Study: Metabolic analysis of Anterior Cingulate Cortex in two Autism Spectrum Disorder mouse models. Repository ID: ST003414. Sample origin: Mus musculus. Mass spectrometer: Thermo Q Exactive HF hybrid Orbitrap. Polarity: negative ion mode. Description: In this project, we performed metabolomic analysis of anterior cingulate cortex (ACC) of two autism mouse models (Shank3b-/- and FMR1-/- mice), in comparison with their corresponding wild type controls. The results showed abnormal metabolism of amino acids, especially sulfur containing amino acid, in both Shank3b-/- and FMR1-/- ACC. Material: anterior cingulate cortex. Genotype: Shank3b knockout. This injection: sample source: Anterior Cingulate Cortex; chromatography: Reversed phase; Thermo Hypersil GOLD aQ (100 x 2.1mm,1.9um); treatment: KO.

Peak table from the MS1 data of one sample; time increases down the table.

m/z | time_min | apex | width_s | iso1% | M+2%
803.7899 | 12.28 | 2.0e5 | 4 | - | -
801.4134 | 12.28 | 1.9e5 | 3 | - | -
1407.5598 | 12.28 | 1.8e5 | 3 | - | -
309.2081 | 12.28 | 1.8e5 | 4 | - | -
1198.0564 | 12.28 | 1.7e5 | 4 | - | -
1200.8361 | 12.28 | 1.5e5 | 4 | - | -
1210.2552 | 12.28 | 1.3e5 | 5 | - | -
117.9196 | 12.29 | 9.8e5 | 117 | - | -
217.0037 | 12.29 | 8.3e5 | 9 | - | -
934.8151 | 12.29 | 7.4e5 | 5 | - | -
885.8248 | 12.29 | 6.0e5 | 3 | - | -
882.5645 | 12.29 | 5.9e5 | 4 | - | -
838.6867 | 12.29 | 5.7e5 | 3 | - | -
1118.2496 | 12.29 | 5.6e5 | 2 | - | -
841.3825 | 12.29 | 5.5e5 | 3 | - | -
986.5726 | 12.29 | 5.4e5 | 4 | - | -
931.7089 | 12.29 | 5.4e5 | 4 | - | -
882.8294 | 12.29 | 5.3e5 | 4 | - | -
838.3876 | 12.29 | 4.8e5 | 3 | - | -
1121.9782 | 12.29 | 4.8e5 | 4 | - | -
1055.5382 | 12.29 | 4.7e5 | 4 | - | -
937.8660 | 12.29 | 4.0e5 | 4 | 61 | -
934.5919 | 12.29 | 3.4e5 | 3 | 236 | -
1126.0408 | 12.29 | 3.3e5 | 4 | - | -
888.3473 | 12.29 | 3.1e5 | 5 | - | -
133.9241 | 12.29 | 3.1e5 | 9 | - | -
1048.4855 | 12.29 | 3.0e5 | 6 | - | -
1294.8244 | 12.29 | 2.9e5 | 4 | - | -
1206.2587 | 12.29 | 2.8e5 | 7 | - | -
931.4870 | 12.29 | 2.8e5 | 4 | 106 | -
993.5649 | 12.29 | 2.7e5 | 4 | - | -
841.5833 | 12.29 | 2.7e5 | 4 | - | -
888.8731 | 12.29 | 2.7e5 | 6 | - | -
941.1409 | 12.29 | 2.6e5 | 4 | - | -
803.8372 | 12.29 | 2.6e5 | 5 | - | -
989.0993 | 12.29 | 2.5e5 | 6 | - | -
1201.9791 | 12.29 | 2.4e5 | 3 | 155 | -
1118.0522 | 12.29 | 2.4e5 | 4 | 200 | -
938.4239 | 12.29 | 2.4e5 | 3 | - | -
232.9759 | 12.29 | 2.3e5 | 7 | - | -
800.3652 | 12.29 | 2.2e5 | 3 | - | -
986.9842 | 12.29 | 2.2e5 | 4 | - | -
937.1966 | 12.29 | 1.9e5 | 4 | - | -
891.7104 | 12.29 | 1.9e5 | 6 | - | -
1299.2030 | 12.29 | 1.9e5 | 6 | - | -
188.0403 | 12.29 | 1.9e5 | 25 | - | -
887.5585 | 12.29 | 1.8e5 | 6 | - | -
989.0404 | 12.29 | 1.8e5 | 8 | - | -
279.1278 | 12.29 | 1.8e5 | 2 | - | -
988.9793 | 12.29 | 1.8e5 | 5 | - | -
933.7595 | 12.29 | 1.7e5 | 5 | - | -
1054.1630 | 12.29 | 1.7e5 | 6 | - | -
201.9580 | 12.29 | 1.6e5 | 9 | - | -
837.6346 | 12.29 | 1.3e5 | 4 | - | -
936.8172 | 12.29 | 1.1e5 | 4 | - | -
882.6178 | 12.30 | 4.5e5 | 5 | - | -
841.2332 | 12.30 | 4.5e5 | 5 | - | -
1051.7306 | 12.30 | 4.2e5 | 5 | 69 | -
445.1881 | 12.30 | 3.8e5 | 6 | 28 | -
1051.6035 | 12.30 | 3.5e5 | 6 | - | -
993.5060 | 12.30 | 3.3e5 | 5 | - | -
1055.4130 | 12.30 | 3.2e5 | 5 | - | -
1206.1867 | 12.30 | 3.1e5 | 4 | 80 | -
764.7121 | 12.30 | 2.9e5 | 5 | - | -
421.1188 | 12.30 | 2.9e5 | 8 | - | -
376.2171 | 12.30 | 2.8e5 | 3 | - | -
992.3897 | 12.30 | 2.6e5 | 4 | - | -
1202.5490 | 12.30 | 2.5e5 | 4 | - | -
266.0178 | 12.30 | 2.5e5 | 8 | - | -
156.9452 | 12.30 | 2.4e5 | 11 | - | -
1121.8433 | 12.30 | 2.2e5 | 6 | 233 | -
988.8658 | 12.30 | 2.2e5 | 5 | - | -
990.4536 | 12.30 | 1.7e5 | 4 | - | -
936.9796 | 12.30 | 1.6e5 | 5 | - | -
988.7475 | 12.30 | 1.6e5 | 3 | - | -
1129.8347 | 12.30 | 1.5e5 | 4 | - | -
1129.9016 | 12.30 | 1.5e5 | 3 | - | -
993.2120 | 12.31 | 5.8e5 | 4 | - | -
938.1448 | 12.31 | 5.5e5 | 5 | - | -
115.8996 | 12.31 | 4.3e5 | 10 | - | -
885.8767 | 12.31 | 3.7e5 | 6 | - | -
1121.9129 | 12.31 | 3.3e5 | 6 | - | -
888.3985 | 12.31 | 3.2e5 | 4 | - | -
153.0160 | 12.31 | 2.5e5 | 44 | - | -
884.7205 | 12.31 | 2.2e5 | 4 | - | -
762.0319 | 12.31 | 2.1e5 | 3 | - | -
941.0284 | 12.31 | 2.1e5 | 4 | - | -
1129.5691 | 12.31 | 2.0e5 | 6 | - | -
1206.0466 | 12.31 | 1.8e5 | 3 | - | -
132.0133 | 12.31 | 1.7e5 | 51 | - | -
941.0854 | 12.31 | 1.7e5 | 4 | - | -
192.0349 | 12.31 | 1.1e5 | 54 | - | -
216.0390 | 12.32 | 8.6e5 | 17 | - | -
115.8980 | 12.32 | 4.8e5 | 8 | - | -
175.0209 | 12.32 | 4.6e5 | 265 | - | -
993.4472 | 12.32 | 4.4e5 | 4 | - | -
310.0250 | 12.32 | 2.0e5 | 9 | - | -
1059.0965 | 12.32 | 2.0e5 | 3 | - | -
897.5941 | 12.32 | 1.8e5 | 5 | - | -
126.9305 | 12.32 | 1.2e5 | 9 | - | -
202.0389 | 12.32 | 1.1e5 | 7 | - | -
231.0510 | 12.32 | 8.5e5 | 13 | - | -
415.2648 | 12.32 | 5.4e5 | 10 | 29 | -
213.1502 | 12.32 | 4.7e5 | 5 | - | -
173.9553 | 12.32 | 3.9e5 | 30 | - | -
230.0546 | 12.32 | 2.2e5 | 13 | - | -
312.2552 | 12.32 | 1.2e5 | 4 | - | -
194.9064 | 12.32 | 9.7e4 | 6 | - | -
1346.8960 | 12.33 | 3.6e5 | 5 | 86 | -
246.0630 | 12.33 | 2.4e5 | 12 | - | -
1346.6466 | 12.33 | 2.3e5 | 4 | 227 | -
1077.3165 | 12.33 | 2.0e5 | 3 | - | -
897.4293 | 12.33 | 1.7e5 | 3 | 142 | -
1077.5157 | 12.33 | 1.7e5 | 3 | - | -
252.9290 | 12.33 | 1.4e5 | 19 | - | -
769.2233 | 12.33 | 1.3e5 | 2 | - | -
283.1921 | 12.33 | 1.1e5 | 4 | - | -
275.0581 | 12.33 | 4.7e5 | 140 | - | -
234.0430 | 12.33 | 3.5e5 | 201 | - | -
1125.6397 | 12.33 | 2.4e5 | 7 | - | -
290.0701 | 12.33 | 1.4e5 | 7 | - | -
278.9254 | 12.33 | 1.1e5 | 8 | - | -
276.0544 | 12.34 | 7.9e5 | 158 | - | -
174.0247 | 12.34 | 4.5e5 | 265 | - | -
198.8649 | 12.34 | 2.4e5 | 94 | - | -
195.0268 | 12.34 | 2.4e5 | 134 | - | -
258.9705 | 12.34 | 2.1e5 | 68 | - | -
257.9742 | 12.34 | 1.5e5 | 18 | - | -
203.0352 | 12.34 | 1.4e5 | 9 | - | -
257.1765 | 12.34 | 9.9e4 | 3 | - | -
277.0508 | 12.35 | 5.2e5 | 147 | - | -
202.8579 | 12.35 | 1.5e5 | 90 | - | -
169.1239 | 12.35 | 1.5e5 | 5 | - | -
933.9278 | 12.35 | 1.3e5 | 4 | - | -
160.8986 | 12.35 | 9.9e4 | 6 | - | -
243.9586 | 12.35 | 7.3e5 | 121 | - | -
175.9517 | 12.35 | 1.8e5 | 31 | - | -
274.0617 | 12.35 | 1.7e5 | 102 | - | -
601.3295 | 12.35 | 1.2e5 | 6 | - | -
1124.5767 | 12.35 | 1.0e5 | 3 | - | -
235.0394 | 12.36 | 3.3e5 | 160 | - | -
287.2235 | 12.36 | 3.1e5 | 5 | 20 | -
242.9621 | 12.36 | 2.2e5 | 114 | - | -
140.9310 | 12.36 | 1.9e5 | 128 | - | -
162.9346 | 12.36 | 1.8e5 | 129 | - | -
115.0769 | 12.36 | 1.4e5 | 127 | - | -
241.1816 | 12.38 | 2.2e5 | 5 | - | -
245.9548 | 12.38 | 1.9e5 | 111 | - | -
329.2344 | 12.38 | 1.9e5 | 21 | - | -
277.1815 | 12.40 | 1.8e5 | 4 | - | -
230.1226 | 12.40 | 1.6e5 | 4 | - | -
285.2079 | 12.40 | 7.1e5 | 6 | 18 | -
514.2857 | 12.40 | 1.8e5 | 4 | 25 | -
231.8701 | 12.40 | 1.2e5 | 89 | - | -
157.9451 | 12.40 | 9.9e4 | 109 | - | -
327.1644 | 12.42 | 3.4e5 | 11 | 19 | -
219.1396 | 12.42 | 2.5e5 | 4 | - | -
231.9394 | 12.43 | 2.1e5 | 96 | - | -
116.9516 | 12.43 | 1.8e5 | 7 | - | -
143.0719 | 12.44 | 1.2e5 | 92 | - | -
473.2198 | 12.44 | 3.8e5 | 5 | 29 | -
215.1659 | 12.46 | 4.2e5 | 3 | 15 | -
115.9231 | 12.46 | 3.1e5 | 4 | - | -
116.9311 | 12.46 | 1.9e5 | 5 | - | -
464.3030 | 12.46 | 1.3e5 | 4 | - | -
243.1971 | 12.46 | 2.7e5 | 5 | 17 | -
242.1228 | 12.46 | 9.6e4 | 3 | - | -
339.1645 | 12.47 | 5.5e5 | 11 | 21 | -
115.9431 | 12.47 | 2.6e5 | 2 | - | -
323.1544 | 12.47 | 1.3e5 | 3 | - | -
297.2079 | 12.49 | 1.4e5 | 7 | - | -
227.1659 | 12.49 | 1.8e5 | 4 | - | -
116.9060 | 12.49 | 1.7e5 | 10 | - | -
115.9165 | 12.49 | 1.7e5 | 12 | - | -
358.2972 | 12.49 | 6.8e5 | 7 | 24 | -
211.1346 | 12.49 | 1.8e5 | 5 | - | -
323.2236 | 12.50 | 1.5e5 | 4 | - | -
331.2499 | 12.52 | 1.9e5 | 5 | - | -
416.2491 | 12.52 | 1.1e5 | 8 | - | -
351.2186 | 12.52 | 3.9e5 | 7 | 19 | -
1473.5036 | 12.52 | 2.3e5 | 5 | 17 | -
391.2865 | 12.52 | 1.7e5 | 4 | 33 | -
115.9165 | 12.52 | 1.5e5 | 8 | - | -
285.1269 | 12.52 | 1.5e5 | 4 | - | -
1473.7531 | 12.53 | 1.8e5 | 5 | - | -
205.9429 | 12.53 | 2.6e5 | 107 | - | -
1474.0035 | 12.53 | 1.4e5 | 5 | - | -
115.9235 | 12.54 | 2.7e5 | 1 | - | -
116.9313 | 12.54 | 1.7e5 | 1 | - | -
162.9401 | 12.54 | 1.2e5 | 114 | - | -
193.0310 | 12.54 | 9.7e4 | 99 | - | -
309.2080 | 12.54 | 1.4e5 | 11 | - | -
115.8983 | 12.54 | 2.9e5 | 1 | - | -
241.1816 | 12.54 | 2.3e5 | 4 | 16 | -
1473.2518 | 12.54 | 2.2e5 | 4 | 48 | -
1473.0024 | 12.54 | 1.6e5 | 3 | - | -
229.9430 | 12.55 | 9.1e5 | 111 | - | -
415.2649 | 12.56 | 1.1e6 | 6 | 25 | -
277.1452 | 12.56 | 4.5e5 | 4 | 15 | -
255.1973 | 12.56 | 3.0e5 | 4 | 18 | -
